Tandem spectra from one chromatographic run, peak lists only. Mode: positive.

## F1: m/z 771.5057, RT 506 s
mz_array = np.array([135.0938, 184.0571, 307.2171, 313.2639, 314.2673, 337.2650, 491.2591, 492.2618, 493.2747, 494.2761, 495.2921, 496.2925, 517.2766, 519.2901, 520.2947, 521.3065, 522.3073, 768.5263, 768.5702, 769.4971, 769.5573, 771.5049])
intensity_array = np.array([1, 1, 1, 2, 1, 1, 11, 4, 4, 1, 2, 1, 1, 2, 1, 6, 2, 1, 1, 1, 1, 100])

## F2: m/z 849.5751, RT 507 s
mz_array = np.array([172.0978, 180.0823, 313.2633, 355.0636, 375.2439, 421.3246, 497.3010, 515.2368, 534.2615, 535.2687, 536.2703, 543.2930, 577.2806, 593.3309, 594.3357, 677.4697, 845.5238, 845.6137, 846.5225, 847.5358, 847.5951, 849.5745])
intensity_array = np.array([2, 2, 2, 1, 4, 2, 3, 1, 2, 5, 2, 3, 1, 8, 2, 2, 4, 1, 11, 8, 7, 100])

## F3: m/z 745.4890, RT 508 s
mz_array = np.array([239.2223, 313.2642, 314.2669, 475.3229, 489.2426, 490.2473, 497.3063, 498.3087, 499.3107, 742.4064, 745.4891])
intensity_array = np.array([1, 2, 1, 1, 8, 2, 18, 5, 1, 1, 100])

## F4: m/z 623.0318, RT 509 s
mz_array = np.array([289.9318, 291.9276, 331.9442, 351.9526, 393.9644, 413.9722, 415.9660, 455.9835, 457.9770, 475.9900, 477.9853, 540.0041, 541.0076, 558.0160, 623.0322])
intensity_array = np.array([5, 4, 7, 7, 17, 11, 12, 15, 6, 16, 32, 79, 8, 27, 100])

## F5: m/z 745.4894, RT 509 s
mz_array = np.array([239.2236, 243.0711, 259.1928, 311.2466, 313.2650, 333.2299, 383.2100, 475.3207, 489.2426, 490.2470, 497.3050, 498.3070, 499.3106, 535.2682, 577.3160, 578.3181, 579.3212, 742.5004, 742.5526, 743.5092, 743.6329, 745.4879])
intensity_array = np.array([1, 1, 1, 2, 2, 1, 1, 1, 8, 2, 17, 5, 1, 1, 7, 3, 1, 1, 1, 1, 1, 100])

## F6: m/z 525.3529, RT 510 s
mz_array = np.array([84.9991, 91.0265, 105.0070, 105.0426, 107.0600, 109.0390, 117.0440, 119.0243, 123.0557, 129.0454, 133.0416, 135.0578, 142.0975, 145.0786, 149.0738, 167.0858, 173.0760, 185.0770, 229.1058, 247.1219, 523.4109, 525.3519])
intensity_array = np.array([5, 5, 15, 5, 4, 4, 7, 4, 9, 7, 4, 9, 4, 4, 5, 5, 9, 4, 9, 4, 8, 100])

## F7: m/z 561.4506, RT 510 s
mz_array = np.array([93.0428, 95.0576, 105.0440, 121.0763, 133.0772, 145.0787, 147.0938, 157.0801, 173.1127, 185.1144, 213.1471, 231.1590, 257.2355, 282.0842, 305.1992, 306.2029, 313.2637, 314.2677, 348.2561, 396.2252, 558.4203, 559.4225])
intensity_array = np.array([10, 9, 13, 13, 23, 17, 19, 9, 12, 10, 27, 16, 8, 26, 13, 10, 100, 17, 12, 20, 52, 32])

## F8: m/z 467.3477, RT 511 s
mz_array = np.array([171.0605, 183.0611, 187.0568, 195.0987, 197.0790, 199.0574, 199.0940, 208.0721, 209.0792, 211.0955, 213.0744, 223.0957, 225.0742, 225.1118, 226.0833, 227.0902, 235.0966, 241.1079, 242.1114, 253.1075, 449.3345, 465.3849])
intensity_array = np.array([20, 9, 47, 11, 10, 16, 8, 8, 8, 9, 24, 39, 8, 8, 23, 12, 8, 100, 18, 18, 8, 9])

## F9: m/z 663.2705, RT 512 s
mz_array = np.array([109.0385, 133.0411, 135.0575, 153.0695, 155.0648, 173.0761, 183.0979, 211.0946, 211.1887, 229.1068, 293.1050, 311.1149, 371.1397, 521.3219, 535.2692, 536.2720, 577.3163, 578.3221, 581.3431, 621.3065, 661.2709, 663.2697])
intensity_array = np.array([26, 14, 53, 21, 17, 15, 15, 45, 15, 50, 15, 17, 19, 38, 41, 21, 100, 41, 26, 20, 86, 90])

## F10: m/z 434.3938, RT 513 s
mz_array = np.array([116.0273, 124.0515, 138.0684, 139.0721, 178.1025, 192.1197, 194.1357, 195.1403, 218.1743, 234.1704, 245.2110, 247.2269, 248.1870, 276.2560, 304.2524, 305.2560, 332.3215, 333.3251, 334.3282, 360.3181, 361.3213, 432.3094])
intensity_array = np.array([3, 3, 22, 3, 3, 2, 14, 3, 3, 5, 5, 4, 3, 6, 71, 19, 100, 24, 2, 28, 8, 3])

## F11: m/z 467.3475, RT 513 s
mz_array = np.array([148.0550, 157.0430, 165.0813, 171.0610, 187.0560, 188.0621, 195.0997, 197.0787, 199.0569, 208.0702, 211.0939, 213.0737, 223.0949, 226.0835, 227.0889, 235.0972, 241.1078, 242.1116, 253.1082, 394.3064, 411.3542, 465.3689])
intensity_array = np.array([9, 9, 14, 21, 34, 10, 10, 11, 15, 9, 10, 21, 27, 19, 9, 10, 72, 13, 19, 14, 14, 100])

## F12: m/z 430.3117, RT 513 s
mz_array = np.array([81.0401, 95.0582, 109.0752, 116.0273, 117.0295, 118.0232, 138.0686, 145.0783, 157.0796, 172.0953, 173.0988, 194.1359, 204.0717, 234.1701, 245.2112, 248.1871, 276.2592, 304.2524, 332.3211, 360.3184, 411.3564, 430.3116])
intensity_array = np.array([4, 4, 4, 77, 5, 3, 14, 4, 3, 91, 9, 13, 3, 4, 3, 3, 4, 41, 64, 23, 5, 100])

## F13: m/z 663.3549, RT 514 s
mz_array = np.array([517.2574, 533.2554, 534.2623, 535.2684, 536.2714, 537.2752, 575.3000, 576.3048, 577.3157, 578.3189, 579.3209, 580.3248, 621.3064, 622.3090, 661.2695, 661.4754, 663.3550])
intensity_array = np.array([1, 3, 3, 32, 10, 2, 11, 4, 62, 25, 5, 1, 12, 7, 2, 3, 100])

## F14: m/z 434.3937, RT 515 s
mz_array = np.array([109.0757, 124.0522, 138.0688, 172.0957, 174.9671, 176.9657, 178.1018, 194.1362, 195.1409, 218.1729, 234.1721, 245.2112, 246.2098, 247.2257, 262.2417, 304.2526, 305.2547, 332.3219, 333.3245, 334.3230, 360.3181, 361.3192])
intensity_array = np.array([2, 4, 11, 3, 30, 15, 3, 18, 3, 3, 5, 3, 3, 3, 3, 25, 6, 100, 27, 2, 26, 8])

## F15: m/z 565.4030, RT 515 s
mz_array = np.array([105.0424, 119.0603, 121.0771, 133.0411, 133.0780, 134.0448, 139.0886, 145.0785, 147.0941, 157.0800, 159.0957, 171.0974, 183.0973, 185.1130, 199.1309, 203.1258, 204.1279, 205.1408, 209.1166, 215.1262, 311.2481, 565.4052])
intensity_array = np.array([8, 17, 9, 100, 10, 7, 10, 13, 13, 15, 12, 10, 8, 13, 8, 49, 9, 7, 10, 10, 8, 9])

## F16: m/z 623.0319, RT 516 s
mz_array = np.array([289.9312, 290.9147, 331.9444, 351.9526, 353.9467, 393.9641, 413.9703, 415.9675, 455.9827, 457.9802, 475.9902, 477.9850, 478.9861, 540.0037, 541.0068, 558.0162, 621.4266, 623.0322])
intensity_array = np.array([5, 4, 7, 6, 4, 18, 12, 11, 14, 5, 18, 31, 4, 84, 10, 26, 7, 100])

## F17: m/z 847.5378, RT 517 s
mz_array = np.array([243.0688, 359.2479, 361.2650, 543.2911, 544.2957, 545.3074, 546.3107, 547.3107, 845.5275, 847.5372])
intensity_array = np.array([1, 1, 1, 11, 4, 13, 4, 1, 1, 100])

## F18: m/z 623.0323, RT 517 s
mz_array = np.array([289.9321, 291.9276, 331.9445, 351.9514, 393.9635, 413.9706, 415.9679, 455.9838, 457.9790, 475.9897, 477.9859, 540.0036, 541.0073, 558.0159, 621.4277, 623.0314])
intensity_array = np.array([5, 4, 8, 6, 14, 11, 9, 13, 4, 14, 29, 72, 8, 26, 15, 100])

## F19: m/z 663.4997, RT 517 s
mz_array = np.array([121.0764, 131.0620, 133.0770, 145.0782, 147.0939, 159.0954, 171.0963, 175.1285, 201.1463, 203.1616, 267.1980, 285.2089, 359.2496, 361.2651, 362.2688, 535.2658, 575.2993, 576.3024, 577.3143, 578.3204, 661.4666, 663.4971])
intensity_array = np.array([11, 14, 14, 11, 12, 12, 11, 12, 14, 13, 17, 13, 31, 37, 12, 23, 46, 19, 68, 24, 100, 62])

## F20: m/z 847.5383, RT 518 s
mz_array = np.array([243.0695, 361.2635, 543.2911, 544.2939, 545.3066, 546.3098, 547.3153, 845.5237, 845.6031, 847.5377])
intensity_array = np.array([1, 1, 14, 5, 14, 4, 1, 1, 1, 100])

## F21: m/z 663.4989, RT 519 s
mz_array = np.array([349.1896, 350.1933, 405.2179, 535.2700, 575.2994, 577.3160, 661.4661])
intensity_array = np.array([12, 2, 4, 2, 3, 5, 100])

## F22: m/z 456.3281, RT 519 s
mz_array = np.array([116.0274, 117.0298, 138.0680, 172.0956, 173.0987, 174.0906, 178.1040, 194.1359, 203.0879, 204.0704, 204.1574, 218.1744, 234.1696, 246.2083, 247.2138, 326.2378, 330.2689, 358.3385, 386.3338, 453.3534, 454.3724, 456.3279])
intensity_array = np.array([66, 5, 16, 79, 10, 4, 3, 10, 5, 4, 20, 27, 3, 3, 5, 8, 18, 26, 23, 3, 4, 100])

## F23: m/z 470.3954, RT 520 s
mz_array = np.array([105.0431, 185.0652, 186.0723, 198.0737, 199.0811, 200.0849, 212.0903, 213.0981, 214.1055, 215.1096, 228.1227, 229.1269, 367.2788, 368.2864, 368.3219, 369.2903, 369.3259, 396.3193, 397.3226, 398.3252])
intensity_array = np.array([15, 5, 5, 18, 19, 3, 3, 20, 22, 3, 12, 2, 13, 29, 12, 8, 4, 100, 34, 4])

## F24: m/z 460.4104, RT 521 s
mz_array = np.array([116.0273, 138.0683, 172.0954, 173.0997, 178.1042, 194.1358, 204.1574, 205.1620, 218.1738, 219.1782, 234.1709, 246.2077, 247.2153, 330.2701, 331.2728, 344.3232, 358.3380, 359.3419, 386.3343, 387.3377, 457.3314, 458.3296])
intensity_array = np.array([26, 43, 23, 10, 11, 46, 75, 14, 93, 19, 12, 12, 14, 39, 12, 11, 100, 28, 75, 24, 30, 20])

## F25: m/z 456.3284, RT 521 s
mz_array = np.array([116.0272, 117.0302, 118.0239, 138.0685, 172.0957, 173.0984, 174.0902, 194.1360, 204.0715, 204.1578, 218.1747, 330.2707, 358.3383, 386.3348, 454.3780, 456.3280])
intensity_array = np.array([67, 4, 4, 5, 74, 9, 2, 7, 3, 10, 13, 5, 12, 11, 2, 100])

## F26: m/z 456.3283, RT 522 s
mz_array = np.array([95.0576, 116.0274, 117.0303, 118.0242, 120.9417, 138.0680, 172.0958, 173.0981, 174.0950, 194.1357, 204.0717, 204.1573, 218.1742, 233.0760, 330.2692, 345.2084, 358.3372, 386.3354, 456.3276])
intensity_array = np.array([2, 83, 8, 3, 8, 2, 89, 8, 2, 8, 4, 8, 12, 6, 3, 5, 8, 8, 100])

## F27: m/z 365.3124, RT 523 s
mz_array = np.array([81.0400, 105.0433, 107.0580, 119.0610, 129.0464, 131.0607, 143.0633, 145.0802, 155.0629, 157.0798, 158.0839, 159.0953, 169.0801, 171.0982, 183.0986, 197.1147, 199.1287, 211.1311, 225.1493, 239.1646, 253.1823, 365.3142])
intensity_array = np.array([43, 19, 15, 16, 16, 17, 31, 15, 19, 100, 16, 27, 17, 26, 42, 60, 20, 54, 48, 22, 18, 93])

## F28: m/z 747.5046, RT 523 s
mz_array = np.array([239.2222, 313.2642, 314.2668, 349.1895, 469.2733, 475.3237, 491.2592, 492.2607, 497.3052, 498.3088, 499.3135, 745.4910, 747.5046])
intensity_array = np.array([1, 2, 1, 1, 1, 1, 6, 2, 16, 4, 1, 4, 100])

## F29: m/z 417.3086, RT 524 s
mz_array = np.array([91.0258, 93.0417, 105.0433, 107.0589, 119.0609, 131.0614, 133.0765, 135.0934, 143.0626, 145.0791, 147.0944, 151.0553, 153.0320, 157.0800, 159.0947, 169.0821, 171.0970, 173.1124, 175.1283, 185.1153, 187.1311, 197.1142])
intensity_array = np.array([21, 21, 38, 32, 67, 38, 39, 21, 22, 49, 32, 19, 100, 51, 27, 23, 20, 31, 16, 26, 18, 21])

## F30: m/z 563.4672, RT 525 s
mz_array = np.array([95.0573, 107.0589, 109.0753, 121.0763, 123.0922, 133.0774, 135.0933, 145.0790, 147.0943, 149.1107, 159.0957, 173.1125, 205.1776, 215.1630, 233.1746, 239.2220, 257.2340, 260.2236, 307.2156, 308.2194, 313.2632, 314.2668])
intensity_array = np.array([7, 5, 7, 8, 5, 5, 12, 6, 5, 11, 7, 6, 6, 18, 18, 4, 5, 8, 19, 4, 100, 21])

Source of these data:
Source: Cyanobacteria
MS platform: maXis
Study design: Cyanobacteria crude extracts and solid-phase extraction (SPE) fractions were analysed by LC-MS/MS for molecular networking. The runs include extracts, fractions, pooled QC and methanol blanks, with no designed comparison between conditions.
Sample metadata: method: C18 reversed phase, ESI, maXis Q-TOF
Data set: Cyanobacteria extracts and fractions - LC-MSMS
